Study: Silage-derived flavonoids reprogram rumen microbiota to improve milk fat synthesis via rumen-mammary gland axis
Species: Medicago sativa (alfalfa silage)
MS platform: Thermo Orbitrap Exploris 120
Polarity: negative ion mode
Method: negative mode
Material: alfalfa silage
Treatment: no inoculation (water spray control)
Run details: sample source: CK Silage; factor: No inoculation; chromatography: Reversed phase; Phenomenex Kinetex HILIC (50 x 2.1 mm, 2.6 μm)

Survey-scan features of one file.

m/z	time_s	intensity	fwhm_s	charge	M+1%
766.411	228	1.2e6	3	2	99
847.518	228	1.2e6	2	-	-
423.168	228	9.5e5	8	-	-
898.453	229	4.5e6	3	2	86
947.607	229	4.4e6	3	1	61
361.177	229	3.5e6	8	-	-
913.440	229	2.9e6	4	1	49
655.361	229	2.4e6	3	1	43
428.236	229	2.2e6	4	-	-
722.404	229	1.8e6	3	2	76
475.123	229	1.6e6	4	-	-
843.435	229	1.5e6	6	-	-
803.449	229	1.4e6	2	-	-
173.118	229	1.2e6	3	-	-
438.285	229	1.0e6	11	-	-
283.154	229	4.6e6	3	1	16
434.723	229	2.0e6	6	-	-
389.123	229	1.4e6	4	-	-
244.154	230	4.6e6	3	-	-
503.336	230	1.9e6	3	1	34
683.398	230	1.4e6	5	-	-
405.084	230	1.4e6	5	-	-
557.368	230	1.1e6	3	-	-
343.044	230	9.3e5	6	-	-
299.185	230	4.6e6	3	1	20
949.621	230	3.4e6	4	1	46
825.927	230	2.5e6	3	-	-
257.175	230	1.9e6	3	-	-
890.457	230	1.9e6	4	2	98
317.195	230	1.7e6	4	-	-
259.190	230	1.7e6	4	-	-
179.107	230	1.6e6	3	-	-
503.248	230	1.6e6	14	-	-
323.079	230	1.0e6	5	-	-
337.164	230	9.5e5	13	-	-
649.212	230	2.8e6	5	1	41
745.407	230	1.7e6	4	2	88
507.092	230	1.6e6	8	-	-
677.352	230	1.4e6	9	1	40
499.181	230	9.6e5	4	-	-
581.288	231	2.2e6	3	2	52
265.144	231	1.9e6	3	-	-
818.434	231	1.8e6	4	2	78
251.127	231	1.7e6	9	-	-
817.429	231	1.2e6	3	2	80
969.465	231	1.2e6	7	1	80
705.385	231	1.1e6	3	-	-
271.190	231	1.1e6	5	-	-
617.221	231	1.1e6	6	-	-
377.159	231	7.6e6	3	1	24
429.158	231	2.6e6	3	-	-
995.626	231	1.8e6	3	1	48
681.452	231	1.5e6	3	-	-
993.612	231	1.5e6	4	1	69
1009.605	231	1.4e6	2	1	59
309.100	231	1.2e6	6	-	-
672.377	231	9.4e5	3	2	111
812.449	231	4.3e6	4	-	-
608.378	231	3.3e6	2	1	44
752.393	231	2.8e6	5	2	63
74.381	231	2.6e6	2	-	-
594.278	231	2.1e6	10	2	71
617.461	231	1.8e6	2	-	-
639.445	231	1.4e6	4	-	-
517.315	231	1.3e6	3	-	-
715.880	231	1.0e6	3	-	-
788.408	231	9.6e5	4	2	85
896.397	232	3.0e6	23	-	-
323.198	232	2.0e6	2	-	-
405.321	232	5.4e6	3	1	27
261.058	232	4.9e6	5	-	-
569.070	232	4.5e6	3	1	29
305.048	232	3.6e6	5	1	18
606.363	232	3.5e6	3	1	40
390.239	232	2.7e6	3	-	-
381.277	232	2.1e6	3	-	-
679.436	232	2.0e6	4	1	35
699.466	232	1.7e6	3	1	40
508.760	232	1.3e6	3	-	-
173.042	232	1.2e6	5	-	-
217.032	232	1.2e6	4	-	-
441.284	232	1.2e6	5	-	-
793.399	232	9.9e5	3	-	-
321.170	233	6.6e6	4	1	20
74.381	233	4.2e6	3	-	-
627.279	233	3.2e6	3	1	41
425.198	233	2.5e6	24	2	51
517.097	233	2.0e6	5	-	-
925.405	233	1.4e6	9	-	-
74.492	233	1.4e6	3	-	-
715.378	233	1.4e6	3	-	-
602.794	233	1.3e6	6	-	-
499.305	233	1.3e6	3	-	-
414.285	233	1.2e6	6	-	-
710.405	233	1.1e6	3	-	-
599.272	233	1.1e6	13	-	-
1007.591	233	1.0e6	4	1	66
617.368	233	9.6e5	3	-	-
637.429	233	2.1e6	3	1	43
463.086	233	1.8e6	11	-	-
751.388	233	5.1e6	4	-	-
353.195	233	4.9e6	5	2	44
251.164	233	4.3e6	4	1	18
327.249	233	1.9e6	4	-	-
477.082	233	1.8e6	4	-	-
397.221	233	1.7e6	4	-	-
260.128	233	1.2e6	3	-	-
311.054	233	1.1e6	3	-	-
417.212	233	1.1e6	4	-	-
897.399	233	1.0e6	22	-	-
440.204	233	9.8e5	22	-	-
439.230	233	9.2e5	5	-	-
895.393	234	6.8e6	20	-	-
327.196	234	4.4e6	4	-	-
711.393	234	3.4e6	4	1	34
484.248	234	3.2e6	4	2	53
677.422	234	2.8e6	3	1	35
823.408	234	2.6e6	4	1	45
602.293	234	1.9e6	9	1	44
615.388	234	1.7e6	4	1	33
338.172	234	1.4e6	7	-	-
1013.494	234	1.4e6	5	1	58
751.891	234	1.2e6	3	-	-
209.154	234	1.1e6	3	-	-
491.118	234	1.1e6	4	-	-
487.199	234	1.1e6	4	-	-
621.216	234	1.1e6	10	-	-
385.175	234	1.1e6	3	-	-
81.805	234	9.2e5	4	-	-
375.071	234	1.9e6	7	2	44
640.347	234	1.8e6	3	1	45
312.215	234	1.6e6	3	-	-
360.016	234	1.2e6	6	-	-
624.251	234	9.4e5	6	-	-
506.243	234	4.9e6	5	2	53
283.190	234	3.0e6	3	1	19
217.042	234	2.9e6	5	-	-
633.398	234	2.8e6	4	1	39
1045.511	234	1.2e6	5	-	-
809.430	235	5.1e6	4	-	-
211.133	235	3.1e6	4	-	-
297.169	235	2.0e6	5	-	-
359.279	235	1.8e6	4	-	-
207.138	235	1.2e6	5	-	-
911.465	235	1.2e6	3	2	59
205.123	235	1.1e6	2	-	-
432.074	235	9.7e5	4	-	-
854.449	235	9.6e5	5	2	114
511.159	235	9.5e5	4	-	-
369.190	235	9.2e5	5	-	-
228.160	235	4.8e6	3	1	16
429.248	235	3.3e6	5	1	29
927.494	235	3.3e6	4	1	51
271.154	235	2.6e6	5	-	-
395.209	235	2.3e6	4	-	-
779.420	235	2.1e6	3	1	44
267.159	235	2.0e6	3	-	-
575.269	235	1.3e6	4	-	-
617.403	235	1.3e6	5	-	-
522.753	235	1.2e6	5	-	-
533.750	235	1.1e6	4	-	-
515.299	235	1.1e6	2	-	-
419.216	235	9.9e5	3	-	-
289.180	236	4.7e6	5	1	21
129.092	236	3.2e6	3	-	-
393.194	236	2.8e6	5	1	24
785.467	236	2.1e6	4	1	48
271.060	236	2.0e6	3	-	-
543.744	236	1.6e6	4	-	-
343.284	236	1.6e6	3	-	-
1000.504	236	1.4e6	4	2	102
389.207	236	1.2e6	4	-	-
514.241	236	1.0e6	9	-	-
379.260	236	7.1e6	3	1	20
1043.503	236	4.4e6	5	1	60
343.166	236	4.0e6	6	1	22
341.151	236	2.7e6	3	-	-
497.205	236	2.4e6	5	-	-
639.254	236	2.0e6	7	2	62
999.476	236	2.0e6	3	2	115
867.434	236	1.6e6	4	-	-
433.316	236	1.3e6	3	-	-
1087.492	236	1.3e6	5	-	-
377.245	236	1.3e6	5	-	-
853.418	236	1.3e6	3	2	107
428.301	236	1.1e6	4	-	-
273.170	236	1.1e6	7	-	-
341.232	236	3.6e6	6	1	21
401.289	236	3.3e6	5	1	27
601.288	236	2.8e6	7	-	-
255.065	236	2.5e6	3	-	-
249.149	236	2.4e6	4	-	-
609.244	236	1.9e6	6	2	67
406.279	236	1.8e6	3	-	-
520.240	236	1.8e6	4	2	39
533.248	236	1.8e6	5	-	-
635.414	236	1.7e6	4	1	44
671.391	236	1.6e6	3	1	48
354.061	236	1.5e6	13	-	-
235.133	236	1.3e6	7	-	-
368.170	236	1.3e6	3	-	-
920.461	236	1.1e6	4	-	-
803.423	236	9.7e5	2	-	-
1044.004	236	9.5e5	2	-	-
573.755	237	4.3e6	5	-	-
295.154	237	4.1e6	3	1	17
956.979	237	3.8e6	4	1	27
209.094	237	2.1e6	6	-	-
543.242	237	2.0e6	6	-	-
370.185	237	1.7e6	4	-	-
411.219	237	1.4e6	4	-	-
1021.471	237	1.0e6	3	2	109
993.478	237	1.9e6	4	1	47
1028.011	237	1.3e6	2	-	-
934.477	237	1.2e6	4	1	65
429.158	237	1.0e6	4	-	-
343.105	237	7.7e6	5	1	17
426.284	237	4.5e6	4	1	24
283.060	237	2.7e6	3	-	-
659.472	237	2.2e6	3	1	45
925.477	237	2.0e6	5	1	49
802.423	237	1.9e6	3	2	91
1026.485	237	1.8e6	3	2	105
495.211	237	1.8e6	4	2	44
933.439	237	1.3e6	3	2	91
419.243	237	1.1e6	3	-	-
868.439	237	1.1e6	7	-	-
661.487	237	1.1e6	3	-	-
381.172	237	9.8e5	18	-	-
911.424	238	5.0e6	4	1	43
955.957	238	3.3e6	4	-	-
415.066	238	1.2e6	5	-	-
697.448	238	1.0e6	6	-	-
823.449	238	1.0e6	4	-	-
496.211	238	9.6e5	4	-	-
573.253	238	6.6e6	5	1	25
350.245	238	5.3e6	5	1	22
463.224	238	4.2e6	3	2	64
897.446	238	4.1e6	5	1	55
357.263	238	3.6e6	5	1	21
404.299	238	1.7e6	4	-	-
644.303	238	1.3e6	4	2	71
553.409	238	1.3e6	4	-	-
1097.515	238	1.1e6	4	-	-
237.149	238	6.5e6	3	1	15
253.049	238	4.5e6	3	-	-
367.224	238	2.6e6	4	-	-
453.142	238	2.4e6	5	-	-
257.175	238	2.1e6	5	-	-
322.201	238	1.9e6	4	-	-
319.154	238	1.9e6	5	-	-
781.436	238	1.9e6	4	1	50
926.952	238	1.6e6	4	-	-
485.740	238	1.3e6	4	-	-
675.341	238	1.0e6	6	-	-
474.284	239	5.9e6	4	1	32
394.244	239	1.7e6	4	-	-
729.393	239	9.3e5	1	-	-
448.219	239	4.9e6	5	2	55
239.059	239	3.2e6	3	-	-
449.326	239	1.4e6	3	-	-
313.227	239	1.0e6	4	-	-
223.028	240	2.6e6	3	-	-
851.461	240	1.7e6	3	2	93
810.940	240	1.4e6	2	-	-
751.429	240	1.4e6	2	2	107
404.211	240	1.4e6	8	-	-
545.361	240	1.2e6	5	-	-
292.199	240	9.4e5	5	-	-
695.435	240	5.6e6	4	1	44
262.144	240	3.4e6	3	1	18
227.070	240	3.0e6	3	-	-
853.461	240	1.2e6	4	1	59
330.007	240	1.2e6	4	-	-
405.203	240	1.1e6	5	-	-
723.340	240	9.8e5	3	-	-
399.273	240	9.2e5	11	-	-
227.164	240	5.1e6	4	1	17
414.224	240	5.1e6	6	2	45
549.378	240	4.9e6	3	1	33
447.095	240	3.0e6	5	-	-
347.198	240	2.7e6	6	1	20
287.164	240	2.4e6	3	-	-
313.165	240	2.3e6	4	-	-
73.937	240	2.1e6	3	-	-
421.258	240	1.6e6	4	-	-
569.404	240	1.5e6	4	1	40
459.204	240	1.5e6	5	-	-
525.334	240	1.2e6	3	-	-
794.429	240	1.2e6	3	-	-
915.617	240	1.1e6	3	1	67
303.086	240	1.1e6	3	-	-
917.635	240	9.3e5	3	-	-
829.457	241	6.9e6	6	1	49
955.492	241	4.9e6	5	1	56
291.196	241	4.5e6	6	-	-
483.222	241	1.1e6	4	-	-
750.400	241	1.1e6	3	2	117
385.222	241	1.1e6	4	-	-
656.403	241	1.1e6	3	2	68
982.103	241	9.2e5	2	-	-
678.396	241	2.6e6	3	2	84
498.246	241	1.6e6	5	2	53
913.602	241	1.6e6	3	1	54
499.306	241	1.3e6	3	-	-
581.262	241	1.3e6	7	-	-
321.006	241	1.0e6	5	-	-
371.243	241	7.6e6	4	1	21
343.167	241	6.0e6	3	1	21
634.388	241	4.1e6	3	2	86
387.237	241	3.2e6	3	1	24
423.274	241	3.1e6	3	1	25
370.186	241	2.1e6	3	-	-
259.190	241	1.5e6	6	-	-
550.251	242	3.4e6	5	2	70
299.185	242	2.7e6	3	-	-
475.225	242	1.7e6	5	2	63
392.255	242	1.6e6	3	-	-
73.709	242	1.1e6	4	-	-
421.116	242	1.1e6	5	-	-
459.185	242	9.7e5	5	-	-
340.212	242	6.9e6	4	1	19
751.388	242	3.6e6	4	1	44
295.024	242	3.5e6	3	-	-
169.065	242	1.0e6	2	-	-
707.882	242	9.6e5	3	-	-
239.164	242	7.0e6	4	1	15
299.149	242	1.1e6	3	-	-
449.253	242	1.1e6	7	-	-
491.220	243	7.4e6	5	2	49
326.233	243	3.7e6	3	1	25
141.016	243	3.1e6	23	-	-
187.133	243	2.2e6	3	-	-
269.138	243	1.4e6	4	-	-
400.306	243	1.3e6	3	-	-
367.105	243	4.3e6	6	1	15
461.111	243	1.0e6	6	-	-
285.170	243	9.8e5	10	-	-
297.206	244	5.3e6	3	1	18
809.431	244	5.0e6	6	1	51
349.213	244	1.5e6	11	-	-
557.238	244	1.4e6	5	2	77
367.225	244	1.3e6	3	-	-
783.451	244	1.1e6	4	1	52
266.021	244	1.1e6	2	-	-
394.243	244	9.9e5	3	-	-
517.316	244	2.6e6	3	1	40
442.317	244	2.3e6	6	1	33
257.081	244	1.9e6	3	-	-
413.253	244	1.5e6	19	-	-
527.230	244	1.1e6	6	-	-
547.362	244	1.0e6	9	-	-
211.133	245	4.8e6	3	1	14
185.118	245	2.1e6	5	-	-
427.734	245	1.3e6	5	-	-
197.118	245	1.2e6	5	-	-
243.159	245	1.2e6	3	-	-
273.076	245	6.2e6	5	1	15
939.455	245	2.7e6	4	1	55
75.494	245	2.2e6	2	-	-
343.248	245	1.7e6	8	-	-
709.451	245	7.8e6	3	1	46
533.383	245	3.0e6	3	1	36
381.159	245	2.8e6	7	1	24
121.029	245	2.3e6	11	-	-
408.178	245	1.9e6	7	1	26
779.443	245	1.3e6	2	2	126
737.356	245	1.1e6	3	1	52
355.248	246	7.2e6	9	1	22
374.196	246	4.1e6	4	1	25
342.227	246	4.0e6	3	1	16
929.633	246	3.0e6	3	1	62
376.306	246	1.6e6	3	-	-
691.386	246	1.0e6	3	2	79
1105.156	246	1.0e6	2	2	81
437.253	246	1.0e6	11	-	-
72.156	246	9.5e5	4	-	-
269.081	246	6.5e6	3	1	18
403.269	246	4.0e6	3	1	24
360.217	246	4.0e6	3	1	21
794.444	246	3.5e6	3	2	106
237.149	246	2.7e6	6	1	15
447.237	246	2.3e6	6	1	36
392.256	246	2.1e6	3	-	-
273.170	246	1.6e6	4	-	-
476.300	246	1.5e6	4	-	-
706.410	246	1.5e6	3	2	88
581.287	246	1.3e6	5	1	33
809.933	246	1.1e6	3	-	-
419.275	246	1.1e6	2	-	-
475.268	246	1.1e6	8	-	-
371.133	246	9.4e5	6	-	-
455.263	246	9.3e5	12	-	-
357.263	247	2.3e6	4	1	21
695.399	247	1.8e6	4	-	-
639.335	247	9.4e5	4	2	80
418.191	247	1.7e6	4	2	44
333.133	247	1.2e6	6	-	-
155.107	247	1.1e6	3	-	-
969.467	247	7.6e6	4	1	59
